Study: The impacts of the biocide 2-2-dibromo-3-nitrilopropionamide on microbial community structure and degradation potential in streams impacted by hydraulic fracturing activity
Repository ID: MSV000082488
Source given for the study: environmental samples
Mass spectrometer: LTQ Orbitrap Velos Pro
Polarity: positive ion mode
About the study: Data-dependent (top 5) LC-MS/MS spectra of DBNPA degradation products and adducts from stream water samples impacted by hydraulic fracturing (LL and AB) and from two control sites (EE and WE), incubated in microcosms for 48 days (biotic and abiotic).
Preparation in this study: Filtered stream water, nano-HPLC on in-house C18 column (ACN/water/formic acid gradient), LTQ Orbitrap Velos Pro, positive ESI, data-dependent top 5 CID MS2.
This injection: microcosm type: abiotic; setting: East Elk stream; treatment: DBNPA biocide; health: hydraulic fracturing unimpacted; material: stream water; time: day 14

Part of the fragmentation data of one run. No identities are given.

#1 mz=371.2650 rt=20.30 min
210.1489: 2
227.1755: 5
244.2020: 15
336.2282: 12
337.2121: 43
353.2550: 6
354.2386: 100
355.0697: 1
371.2652: 7

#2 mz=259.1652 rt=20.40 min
114.0914: 15
120.0236: 2
128.0707: 8
175.1118: 2
179.9529: 5
214.1438: 4
215.8654: 2
224.1282: 5
241.1548: 14
242.1387: 100

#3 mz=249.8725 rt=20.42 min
120.0236: 20
152.0279: 3
180.1307: 3
189.1433: 2
200.1464: 17
207.1126: 5
208.0968: 3
230.8742: 5
231.8212: 5
231.8620: 92
232.0152: 4
236.8955: 3
237.8924: 6
249.8725: 100

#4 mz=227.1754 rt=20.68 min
64.8938: 3
81.8932: 3
100.1124: 4
101.1156: 4
120.0237: 33
148.8564: 3
150.1895: 2
173.7870: 3
184.8849: 3
186.0037: 3
202.9071: 2
210.1482: 4
210.1683: 100
213.0543: 3

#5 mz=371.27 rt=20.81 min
210.1489: 1
227.1755: 4
244.2021: 13
336.2282: 10
337.2122: 35
353.2550: 6
354.2386: 100
355.0696: 2

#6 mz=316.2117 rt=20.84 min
120.0236: 6
159.0652: 3
160.0688: 2
176.0917: 24
177.0950: 15
184.1696: 2
185.1728: 3
214.1438: 6
216.1231: 63
217.1265: 100
260.1494: 3
261.1525: 11
298.8843: 2
298.9294: 1

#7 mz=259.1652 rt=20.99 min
114.0914: 15
120.0236: 2
128.0706: 8
175.1117: 3
179.9529: 4
214.1438: 4
215.8658: 2
224.1283: 4
230.0685: 1
241.1548: 13
242.1387: 100

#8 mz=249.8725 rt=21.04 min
105.9348: 2
120.0236: 16
167.9740: 3
200.1462: 7
207.9330: 3
222.1589: 2
230.8731: 3
231.8268: 3
231.8620: 72
231.8826: 2
232.0149: 3
232.0608: 3
232.8698: 2
249.8725: 100

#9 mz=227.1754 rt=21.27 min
56.9331: 1
75.0081: 2
88.0137: 2
100.1122: 2
101.1158: 2
117.1394: 2
120.0236: 16
136.8431: 2
141.9461: 2
153.1680: 2
155.9931: 2
169.9292: 2
209.9264: 2
210.1682: 100

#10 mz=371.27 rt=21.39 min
227.1755: 3
244.2020: 12
336.2282: 8
337.2122: 30
353.2069: 1
353.2550: 5
354.2386: 100
355.0696: 4

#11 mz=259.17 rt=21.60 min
100.1121: 17
114.0914: 8
117.1386: 5
128.0707: 4
175.1118: 2
179.9528: 2
209.1649: 100
210.1489: 15
214.1438: 2
224.1283: 2
227.1755: 55
241.1547: 5
242.1388: 38
242.1749: 5

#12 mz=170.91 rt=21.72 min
65.0271: 10
74.9591: 11
75.0850: 8
94.0536: 10
105.0808: 10
118.0583: 10
118.8359: 11
119.9956: 10
120.0236: 100
150.8072: 13
152.9034: 63
154.0495: 15

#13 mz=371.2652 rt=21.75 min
120.0236: 1
227.1754: 3
244.2020: 8
245.1859: 3
245.2056: 3
336.2283: 5
337.2123: 34
338.2157: 10
353.2552: 3
354.2388: 100
354.2647: 1
355.2248: 41
355.2397: 39

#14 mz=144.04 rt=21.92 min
51.9323: 5
59.9564: 6
65.0141: 7
80.9265: 6
91.8609: 6
92.9748: 5
98.0601: 12
112.9503: 6
116.0032: 10
120.0236: 100
122.1406: 5
126.0545: 9
127.0079: 9
127.0867: 14

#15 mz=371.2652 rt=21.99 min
227.1754: 3
244.2021: 11
336.2281: 7
337.2122: 28
352.9084: 1
353.2073: 1
353.2550: 6
354.2386: 100
355.0698: 6

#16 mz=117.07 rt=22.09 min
51.9712: 6
55.0970: 6
63.4752: 6
66.4149: 7
70.4457: 6
75.5936: 7
76.2577: 6
78.1218: 6
79.3703: 6
81.0113: 6
97.6193: 6
100.1120: 100
101.2969: 6
101.5565: 59

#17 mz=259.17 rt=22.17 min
100.1121: 17
114.0914: 15
117.1386: 5
128.0707: 7
175.1119: 3
179.9529: 3
209.1649: 100
210.1489: 15
214.1438: 5
224.1282: 4
227.1755: 57
241.1548: 12
242.1388: 86
242.1747: 5

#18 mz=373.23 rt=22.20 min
227.1755: 2
245.1861: 2
337.2122: 23
338.2157: 8
339.2180: 1
354.2389: 11
355.2230: 100
356.2267: 10

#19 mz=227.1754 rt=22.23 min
100.1121: 10
117.1387: 3
209.1648: 100
227.1755: 17

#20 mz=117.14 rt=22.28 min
52.0771: 5
58.9530: 6
63.0306: 6
63.0548: 6
92.9793: 6
100.1121: 100

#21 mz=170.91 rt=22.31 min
61.9927: 14
80.0396: 11
97.0512: 11
114.0619: 11
120.0237: 100
124.9337: 11
139.8166: 11
152.9036: 63
154.0502: 16
156.9722: 10
158.1463: 12

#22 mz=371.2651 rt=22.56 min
227.1754: 3
244.2021: 12
336.2281: 8
337.2122: 28
352.9081: 1
353.2076: 1
353.2550: 6
354.2386: 100
355.0697: 6

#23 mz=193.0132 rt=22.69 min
119.0489: 5
120.0237: 37
123.1163: 5
150.0662: 12
156.1382: 12
165.0183: 58
165.0768: 5
166.0612: 22
174.1489: 100
175.1526: 31
175.9194: 23
176.0456: 49
180.9107: 4
193.0130: 30

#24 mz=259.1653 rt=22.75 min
100.1121: 6
114.0914: 17
117.1386: 2
120.0236: 3
128.0706: 9
175.1118: 4
179.9529: 3
209.1649: 38
210.1489: 5
214.1438: 5
224.1282: 4
227.1755: 19
241.1548: 15
242.1387: 100

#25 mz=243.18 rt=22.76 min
108.0444: 8
120.0237: 5
123.1169: 11
173.1228: 9
181.9299: 4
193.1385: 100
196.9535: 19
197.9613: 3
215.1516: 17
225.1597: 18
225.9773: 4
226.1073: 3
226.1438: 43
227.9355: 5

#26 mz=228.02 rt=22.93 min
55.9750: 1
100.1121: 11
101.1154: 2
117.1388: 2
120.0236: 3
130.1484: 1
131.1336: 1
141.0499: 1
182.0704: 1
189.1834: 1
209.1649: 79
210.1475: 2
210.1683: 100
217.1028: 1

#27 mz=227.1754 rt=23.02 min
69.9797: 1
100.1120: 3
101.1154: 4
116.9297: 1
120.0236: 15
121.8489: 1
156.0808: 6
168.8966: 1
169.9295: 1
173.8473: 1
178.1166: 1
189.8337: 1
210.1479: 2
210.1682: 100

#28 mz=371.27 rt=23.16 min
227.1754: 3
244.2021: 12
336.2281: 8
337.2122: 29
353.2071: 2
353.2550: 6
354.2062: 1
354.2386: 100
355.0697: 9

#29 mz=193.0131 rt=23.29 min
119.0490: 7
120.0237: 37
149.9739: 7
150.0662: 22
165.0183: 80
165.0772: 12
166.0613: 14
170.9144: 7
174.1489: 100
175.1523: 35
175.9193: 29
176.0456: 61
178.9119: 8
193.0132: 51

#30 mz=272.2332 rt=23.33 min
120.0236: 10
145.1335: 3
193.9298: 3
226.9278: 15
227.1470: 4
244.9386: 2
248.8909: 3
249.8683: 1
253.8965: 4
253.9107: 2
254.9315: 2
255.1704: 100
256.0220: 1
258.8871: 2
